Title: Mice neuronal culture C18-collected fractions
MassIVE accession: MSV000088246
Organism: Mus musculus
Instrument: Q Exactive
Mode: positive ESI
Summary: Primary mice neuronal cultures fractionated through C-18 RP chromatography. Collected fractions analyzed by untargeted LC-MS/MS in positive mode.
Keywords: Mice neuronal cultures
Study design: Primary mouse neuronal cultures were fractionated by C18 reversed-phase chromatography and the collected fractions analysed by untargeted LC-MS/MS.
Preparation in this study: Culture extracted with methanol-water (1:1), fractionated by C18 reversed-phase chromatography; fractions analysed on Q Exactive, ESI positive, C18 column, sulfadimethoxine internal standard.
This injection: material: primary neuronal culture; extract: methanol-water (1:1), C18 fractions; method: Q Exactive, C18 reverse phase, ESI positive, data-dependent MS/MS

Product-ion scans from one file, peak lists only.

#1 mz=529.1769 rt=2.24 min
160.0425 (13), 176.0704 (6), 195.0795 (100), 196.0834 (4), 217.0638 (4), 252.1009 (7), 370.1427 (16)

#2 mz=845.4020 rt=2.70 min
128.1180 (3), 129.1020 (5), 146.1286 (5), 160.0425 (6), 174.0582 (3), 175.0864 (3), 176.0704 (5), 217.0639 (7), 220.0424 (3), 246.1597 (5), 247.1438 (11), 264.1704 (51), 265.1740 (4), 309.1264 (3), 335.1053 (2), 423.2056 (100), 424.2086 (11)

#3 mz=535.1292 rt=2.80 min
199.0157 (3), 229.0630 (3), 236.0480 (7), 238.0635 (13), 239.0477 (2), 254.0584 (7), 256.0740 (2), 282.0534 (17), 326.0431 (100), 327.0460 (9), 376.0952 (4), 461.1114 (8)

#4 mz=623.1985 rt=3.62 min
131.0160 (3), 158.0838 (3), 159.0915 (100), 160.0947 (6), 191.0634 (3), 203.0812 (22), 213.1383 (24), 214.1420 (3), 257.1281 (23), 258.1316 (3), 323.0878 (33), 324.0912 (3), 367.0774 (3)
